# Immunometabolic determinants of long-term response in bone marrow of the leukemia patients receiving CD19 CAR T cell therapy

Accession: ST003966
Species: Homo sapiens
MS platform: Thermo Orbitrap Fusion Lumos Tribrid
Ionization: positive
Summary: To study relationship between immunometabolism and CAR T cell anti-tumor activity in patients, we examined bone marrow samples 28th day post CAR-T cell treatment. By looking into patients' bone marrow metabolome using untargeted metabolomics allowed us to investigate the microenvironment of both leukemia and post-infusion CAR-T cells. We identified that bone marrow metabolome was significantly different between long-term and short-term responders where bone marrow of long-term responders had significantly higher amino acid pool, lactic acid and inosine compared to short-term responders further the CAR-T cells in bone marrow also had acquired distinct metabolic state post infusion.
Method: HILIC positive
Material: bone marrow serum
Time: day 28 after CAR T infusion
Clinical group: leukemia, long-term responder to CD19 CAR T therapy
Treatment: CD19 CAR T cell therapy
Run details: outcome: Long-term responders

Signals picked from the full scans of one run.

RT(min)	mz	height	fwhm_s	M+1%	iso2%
4.61	294.2066	1.8e5	31	-	-
4.62	121.0647	3.6e5	37	-	-
4.62	350.1577	3.4e5	35	-	-
4.62	280.1544	3.4e5	43	-	-
4.62	248.1282	2.8e5	44	-	-
4.62	264.1464	2.4e5	21	-	-
4.62	109.0648	1.9e5	21	-	-
4.63	266.1655	7.2e5	36	-	-
4.63	218.1541	2.8e5	42	-	-
4.63	136.0619	1.8e5	40	-	-
4.64	130.1590	8.8e5	79	-	-
4.64	593.3334	5.5e5	31	-	-
4.64	663.4536	4.1e5	34	-	-
4.64	496.4190	2.4e5	37	-	-
4.64	170.1175	2.2e5	41	-	-
4.64	271.0144	2.1e5	16	-	-
4.64	210.0090	2.0e5	27	-	-
4.64	350.3264	1.9e5	21	-	-
4.65	162.0662	9.6e5	41	-	-
4.65	74.0600	8.1e5	15	-	-
4.65	178.2884	7.9e5	2	-	-
4.65	126.1106	3.7e5	24	-	-
4.65	123.0804	3.6e5	47	-	-
4.65	177.0910	2.7e5	32	-	-
4.65	575.2557	2.2e5	26	-	-
4.66	102.1277	8.4e5	13	-	-
4.66	258.1086	4.9e5	17	-	-
4.66	280.1366	5.7e5	38	-	-
4.66	264.1759	3.8e5	14	-	-
4.66	113.0458	3.5e5	25	-	-
4.66	211.9930	2.4e5	28	-	-
4.66	272.1503	1.8e5	36	-	-
4.67	125.0709	1.5e6	14	-	-
4.67	279.1421	4.2e5	40	-	-
4.67	362.1574	2.6e5	26	-	-
4.67	212.1645	2.3e5	35	-	-
4.67	594.3366	1.9e5	36	-	-
4.68	578.2544	7.9e5	37	-	-
4.68	262.1439	5.5e5	34	-	-
4.68	112.0757	4.6e5	24	-	-
4.68	208.1696	3.7e5	42	-	-
4.68	95.0855	2.9e5	17	-	-
4.68	438.3788	2.7e5	43	-	-
4.68	191.0703	2.0e5	44	-	-
4.68	173.1325	1.8e5	31	-	-
4.69	288.2535	1.5e6	43	18	-
4.69	228.1959	9.9e5	39	-	-
4.69	229.0038	8.3e5	39	-	-
4.69	253.1046	4.8e5	39	-	-
4.69	138.0913	3.9e5	57	-	-
4.69	166.0975	3.9e5	45	-	-
4.69	416.2643	2.8e5	37	-	-
4.69	180.1020	2.5e5	26	-	-
4.69	267.0838	2.2e5	21	-	-
4.69	276.1958	2.0e5	22	-	-
4.69	481.3485	1.9e5	32	-	-
4.69	234.1490	1.8e5	28	-	-
4.70	122.0712	5.3e5	21	-	-
4.70	301.0896	2.0e5	24	-	-
4.70	227.1837	2.0e5	30	-	-
4.70	160.0605	2.0e5	23	-	-
4.71	178.2873	7.0e5	4	-	-
4.71	268.9986	2.8e5	6	-	-
4.71	106.0399	2.2e5	20	-	-
4.71	234.0432	2.2e5	15	-	-
4.71	118.0321	2.0e5	20	-	-
4.71	199.1805	1.8e5	17	-	-
4.72	102.1277	1.3e6	4	-	-
4.72	163.0502	3.5e5	39	-	-
4.72	137.0708	3.4e5	37	-	-
4.72	179.1179	2.7e5	36	-	-
4.73	269.0995	1.8e6	32	21	-
4.73	294.1339	1.2e6	43	-	-
4.73	81.0447	9.2e5	11	-	-
4.73	244.1908	6.5e5	50	-	-
4.73	267.1423	2.4e5	37	-	-
4.73	109.1012	2.3e5	40	-	-
4.73	74.0982	1.8e5	12	-	-
4.73	191.1431	1.8e5	22	-	-
4.73	127.0727	1.8e5	17	-	-
4.74	264.1429	3.3e5	31	-	-
4.74	395.2063	2.3e5	36	-	-
4.74	81.0699	1.9e5	13	-	-
4.75	226.1803	1.0e6	40	-	-
4.75	97.0396	6.9e5	17	-	-
4.75	335.2793	5.2e5	57	-	-
4.75	271.2421	3.4e5	23	-	-
4.75	336.3109	2.9e5	41	-	-
4.76	102.1277	1.4e6	7	-	-
4.76	221.0922	5.4e5	51	-	-
4.76	380.1679	4.5e5	48	-	-
4.76	97.0648	2.6e5	28	-	-
4.76	394.3525	1.8e5	26	-	-
4.77	81.0447	1.0e6	2	-	-
4.78	125.0709	1.5e6	6	-	-
4.78	227.2007	2.9e5	35	-	-
4.78	261.1312	2.4e5	6	-	-
4.78	196.1260	1.8e5	26	-	-
4.79	305.2689	4.1e5	52	-	-
4.80	97.0760	9.4e5	7	-	-
